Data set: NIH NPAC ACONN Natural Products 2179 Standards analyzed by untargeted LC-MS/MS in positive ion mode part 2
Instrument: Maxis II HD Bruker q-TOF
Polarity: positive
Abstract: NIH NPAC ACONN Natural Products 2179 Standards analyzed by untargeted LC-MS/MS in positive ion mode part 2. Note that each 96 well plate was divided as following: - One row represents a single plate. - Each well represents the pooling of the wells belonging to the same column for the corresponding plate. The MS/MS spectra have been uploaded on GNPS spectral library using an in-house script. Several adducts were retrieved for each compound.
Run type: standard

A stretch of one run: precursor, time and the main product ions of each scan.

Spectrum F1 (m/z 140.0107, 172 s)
69.9984 : 0.08
78.9972 : 0.54
80.9839 : 0.07
86.9930 : 0.12
89.0349 : 0.06
96.0783 : 0.08
96.9693 : 0.08
97.0077 : 0.97
99.0046 : 1.00
101.9921 : 0.10
107.9632 : 0.08
110.0083 : 0.21
110.9872 : 0.09
115.0158 : 0.06
122.9499 : 0.09
124.9653 : 0.33
126.9848 : 0.20
133.0018 : 0.10

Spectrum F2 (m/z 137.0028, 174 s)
74.0113 : 0.06
76.9960 : 0.12
77.9860 : 0.13
78.9904 : 0.05
79.0233 : 0.06
86.0030 : 0.37
86.9923 : 1.00
87.9291 : 0.10
87.9933 : 0.09
95.0092 : 1.00
95.9986 : 0.70
104.0142 : 0.56
105.0032 : 0.04
108.0141 : 0.05
116.0053 : 0.23
125.0106 : 0.05

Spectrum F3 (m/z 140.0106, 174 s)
78.9960 : 0.73
80.9801 : 0.35
96.9733 : 0.24
97.0071 : 0.69
99.0029 : 1.00
104.9610 : 0.25
110.0110 : 0.23
119.0151 : 0.30
122.9869 : 0.38
123.9880 : 0.24
124.9622 : 0.49
125.9725 : 0.22

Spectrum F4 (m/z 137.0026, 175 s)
71.0069 : 0.05
74.9743 : 0.05
76.9978 : 0.10
77.9873 : 0.25
86.0023 : 0.25
86.9918 : 0.48
87.9323 : 0.06
88.0013 : 0.05
95.0094 : 1.00
95.9986 : 0.64
96.9900 : 0.06
97.0035 : 0.06
104.0141 : 0.37
116.0061 : 0.11

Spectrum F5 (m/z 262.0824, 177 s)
79.0201 : 0.25
86.0026 : 0.52
91.0541 : 0.11
95.0082 : 1.00
104.0144 : 0.42
107.0009 : 0.17
112.9898 : 0.13
116.0059 : 0.46
117.0721 : 0.11
125.0107 : 0.47
130.9985 : 0.09
146.0066 : 0.41
149.0146 : 0.11
152.9944 : 0.12
159.1150 : 0.12
167.0228 : 0.26
193.0716 : 0.13
251.0899 : 0.11

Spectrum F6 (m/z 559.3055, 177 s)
79.0218 : 0.26
107.0859 : 0.25
119.0864 : 0.27
145.0995 : 0.20
157.1026 : 0.37
159.1163 : 0.57
160.1229 : 0.27
171.0772 : 0.24
193.0698 : 0.33
233.1528 : 0.43
307.1224 : 1.00
309.1474 : 0.24
325.1323 : 0.80
367.1260 : 0.30
385.1369 : 0.33
434.2195 : 0.36
434.7307 : 0.20
539.2643 : 0.22

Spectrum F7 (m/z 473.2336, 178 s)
119.0857 : 0.16
134.9815 : 0.19
145.0990 : 0.18
159.1174 : 0.51
171.0013 : 0.18
193.0744 : 0.27
202.0796 : 0.39
225.0753 : 0.31
229.1229 : 0.23
233.1506 : 0.19
248.1369 : 0.15
251.0952 : 0.33
307.1208 : 0.70
309.1471 : 0.46
325.1336 : 1.00
348.1479 : 0.41
367.1282 : 0.55
385.1368 : 0.16

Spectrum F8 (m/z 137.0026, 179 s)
76.9973 : 0.08
77.9849 : 0.09
80.0117 : 0.07
86.0031 : 0.28
86.9921 : 0.50
87.9963 : 0.09
95.0093 : 1.00
95.9989 : 0.45
104.0135 : 0.17
105.0157 : 0.05
116.0058 : 0.11
120.9664 : 0.05
125.0126 : 0.05

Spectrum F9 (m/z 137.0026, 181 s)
77.9864 : 0.23
86.0024 : 0.12
86.9917 : 0.81
87.9974 : 0.11
94.8767 : 0.05
95.0097 : 1.00
95.9987 : 0.81
97.0043 : 0.08
102.0191 : 0.04
104.0146 : 0.35
105.0069 : 0.07
107.9907 : 0.06
116.0063 : 0.14
118.9879 : 0.05

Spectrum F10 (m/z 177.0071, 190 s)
77.9871 : 0.09
86.0026 : 0.30
86.9976 : 0.15
87.9979 : 0.09
95.0092 : 1.00
96.0050 : 0.32
97.0025 : 0.13
104.0143 : 0.55
105.0109 : 0.14
107.0015 : 0.05
108.9947 : 0.07
116.0070 : 0.17
117.0029 : 0.20
118.0008 : 0.09
125.0103 : 0.08
126.0083 : 0.06
146.0063 : 0.04
147.0053 : 0.10

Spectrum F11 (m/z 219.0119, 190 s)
97.0060 : 0.05
105.0719 : 0.05
117.0126 : 0.05
122.9876 : 0.06
141.0025 : 0.09
143.9343 : 0.06
143.9823 : 0.27
158.9556 : 0.10
159.0073 : 1.00
201.0033 : 0.17
219.0099 : 0.17

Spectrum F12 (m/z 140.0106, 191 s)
76.9625 : 0.16
80.9953 : 0.29
90.9935 : 0.19
92.9876 : 0.16
96.0061 : 0.19
97.0077 : 1.00
99.0028 : 0.78
101.0089 : 0.15
101.9939 : 0.33
106.9564 : 0.20
107.9614 : 0.25
110.0122 : 0.49
115.0066 : 0.14
117.0103 : 0.23
122.9424 : 0.17
125.9736 : 0.14
127.9743 : 0.16
137.9403 : 0.20

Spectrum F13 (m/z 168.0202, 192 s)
88.0095 : 0.10
91.9889 : 0.18
92.9931 : 0.12
95.9935 : 0.15
96.0245 : 0.14
97.0090 : 0.12
100.0006 : 0.44
101.0012 : 0.32
102.0000 : 0.42
103.9774 : 0.19
104.0092 : 0.08
108.0170 : 1.00
109.0081 : 0.48
110.0103 : 0.22
111.0072 : 0.11
117.0220 : 0.15
138.0193 : 0.69
151.9975 : 0.07

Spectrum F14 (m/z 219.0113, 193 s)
79.0122 : 0.05
90.9813 : 0.06
91.0545 : 0.04
97.0082 : 0.06
99.0027 : 0.10
113.0094 : 0.05
122.9893 : 0.07
125.9760 : 0.04
134.9520 : 0.04
140.9996 : 0.09
143.9320 : 0.12
143.9844 : 0.51
158.9610 : 0.06
159.0079 : 1.00
172.0092 : 0.06
200.9998 : 0.04
219.0141 : 0.08

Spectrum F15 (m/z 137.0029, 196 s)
76.9970 : 0.07
77.9857 : 0.27
78.9894 : 0.04
86.0023 : 0.38
86.9920 : 1.00
87.9272 : 0.06
87.9988 : 0.05
90.0074 : 0.04
95.0094 : 0.85
95.9983 : 0.81
97.0019 : 0.19
102.9517 : 0.04
104.0134 : 0.35
116.0058 : 0.12

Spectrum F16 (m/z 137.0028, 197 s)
76.9983 : 0.12
77.9858 : 0.36
78.9923 : 0.04
86.0036 : 0.18
86.9932 : 0.51
87.9268 : 0.06
87.9968 : 0.07
95.0087 : 1.00
95.9995 : 0.80
99.0108 : 0.08
103.9932 : 0.06
104.0139 : 0.28
105.0045 : 0.08
116.0070 : 0.20
124.9796 : 0.05
125.0097 : 0.09

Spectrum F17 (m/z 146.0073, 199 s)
77.9887 : 0.57
85.9255 : 0.13
85.9987 : 0.22
86.9915 : 0.58
88.9693 : 0.20
90.9481 : 0.44
91.9483 : 0.11
95.0094 : 1.00
95.9997 : 0.62
99.0049 : 0.25
104.0155 : 0.61
106.9802 : 0.21
109.9596 : 0.17
118.0638 : 0.12
125.9644 : 0.20
134.9259 : 0.14
134.9869 : 0.12
135.9237 : 0.14

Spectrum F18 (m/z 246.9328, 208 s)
90.9032 : 0.48
97.0104 : 0.08
99.0023 : 0.09
107.9514 : 0.07
125.0036 : 0.38
128.0606 : 0.12
140.9980 : 0.20
143.0112 : 0.27
143.9870 : 0.36
159.0075 : 1.00
168.9150 : 0.50
168.9923 : 0.10
171.9052 : 0.51
171.9738 : 0.12
186.9296 : 0.64
187.0032 : 0.56
189.9133 : 0.12
204.9428 : 0.08

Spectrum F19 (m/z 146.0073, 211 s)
69.9666 : 0.08
72.9373 : 0.11
76.9982 : 0.14
77.9836 : 0.06
78.9939 : 0.06
79.0198 : 0.05
86.0002 : 0.21
86.9918 : 0.39
89.9369 : 0.05
90.9478 : 0.12
95.0089 : 1.00
95.9994 : 0.35
97.0023 : 0.09
104.0138 : 0.31
128.9482 : 0.06
130.9598 : 0.09
134.9014 : 0.06
134.9273 : 0.07

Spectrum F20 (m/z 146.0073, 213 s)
76.9969 : 0.16
77.9871 : 0.33
86.0027 : 0.64
86.9928 : 0.16
87.9946 : 0.19
90.9466 : 0.18
94.0014 : 0.09
95.0098 : 1.00
95.9978 : 0.30
98.9869 : 0.08
99.0062 : 0.20
104.0163 : 0.50
108.0092 : 0.17
115.0558 : 0.08
116.9077 : 0.11
125.9575 : 0.07
134.9218 : 0.15
136.9348 : 0.07

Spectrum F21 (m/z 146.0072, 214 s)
72.9302 : 0.36
74.9383 : 0.09
76.9998 : 0.41
77.9816 : 0.15
78.9879 : 0.10
86.0044 : 0.55
86.9899 : 0.62
90.9101 : 0.11
90.9473 : 0.21
95.0086 : 1.00
95.9990 : 0.79
97.0051 : 0.09
98.0905 : 0.07
99.9326 : 0.09
104.0123 : 0.62
116.0069 : 0.12
118.9220 : 0.09
134.9199 : 0.21

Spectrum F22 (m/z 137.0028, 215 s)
74.0565 : 0.06
76.9971 : 0.05
77.9864 : 0.58
78.9847 : 0.11
81.9428 : 0.08
86.0037 : 0.29
86.9923 : 0.83
87.1000 : 0.05
87.9269 : 0.12
87.9997 : 0.08
91.9487 : 0.06
94.9850 : 0.05
95.0087 : 0.98
95.9986 : 1.00
104.0148 : 0.63
108.0108 : 0.06
114.0076 : 0.05
116.0051 : 0.28

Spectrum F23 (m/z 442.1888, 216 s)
279.0549 : 0.07
280.0600 : 0.04
292.0613 : 0.04
294.0763 : 1.00
295.0795 : 0.12
350.1393 : 0.10
354.0943 : 0.09
386.1227 : 0.19
442.1903 : 0.06

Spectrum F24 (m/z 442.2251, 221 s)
228.0697 : 0.08
254.0763 : 0.05
268.0981 : 0.04
270.0768 : 0.07
271.0850 : 0.05
282.0756 : 0.42
283.0787 : 0.08
284.0883 : 0.06
296.0908 : 0.05
297.0981 : 0.05
312.0868 : 0.08
352.1554 : 0.38
353.1591 : 0.06
354.1413 : 0.07
368.1490 : 0.12
386.1606 : 1.00
387.1608 : 0.12
442.2285 : 0.05

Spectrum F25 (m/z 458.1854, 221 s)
202.0538 : 0.11
212.0350 : 0.13
214.0498 : 0.20
242.0443 : 0.24
260.0577 : 0.19
294.0768 : 0.49
298.0678 : 0.15
298.1057 : 0.23
310.0744 : 0.12
312.0868 : 0.45
316.1166 : 0.26
342.0969 : 0.24
352.1135 : 0.19
356.1099 : 0.16
358.1299 : 0.43
370.1299 : 0.14
402.1169 : 1.00
403.1228 : 0.20

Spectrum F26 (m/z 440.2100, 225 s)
279.0496 : 0.04
280.0617 : 0.18
281.0713 : 0.05
294.0775 : 0.13
295.0809 : 0.08
310.1073 : 0.13
320.0934 : 0.05
384.1447 : 1.00
385.1460 : 0.14
440.2074 : 0.15

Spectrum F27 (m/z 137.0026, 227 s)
70.0009 : 0.07
77.9868 : 0.17
81.9210 : 0.06
86.0021 : 0.30
86.9927 : 0.95
87.9920 : 0.06
95.0092 : 0.78
95.9660 : 0.04
95.9987 : 1.00
97.0054 : 0.05
101.9996 : 0.05
103.9934 : 0.05
104.0139 : 0.26
116.0073 : 0.13
120.0059 : 0.07
125.0152 : 0.04

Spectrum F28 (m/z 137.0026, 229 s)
77.9867 : 0.25
78.0113 : 0.06
85.9996 : 0.13
86.9922 : 0.45
87.1164 : 0.05
87.9301 : 0.04
95.0084 : 1.00
95.9988 : 0.32
104.0139 : 0.38
110.0996 : 0.05
116.0058 : 0.08
120.9636 : 0.05
125.0149 : 0.08

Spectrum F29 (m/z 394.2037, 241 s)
228.0672 : 0.07
254.0793 : 0.09
255.0539 : 0.17
270.0767 : 1.00
271.0784 : 0.12
282.0775 : 0.55
283.0784 : 0.06
326.1388 : 0.08
338.1423 : 0.17
339.1401 : 0.04

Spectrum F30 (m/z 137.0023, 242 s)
77.9889 : 0.22
79.0200 : 0.07
86.0070 : 0.43
86.9926 : 1.00
95.0087 : 0.55
95.9850 : 0.09
95.9990 : 0.15
96.9964 : 0.13
99.0031 : 0.12
102.9466 : 0.09
104.0141 : 0.66
108.9183 : 0.06
118.9419 : 0.07
125.0128 : 0.18
129.0061 : 0.12
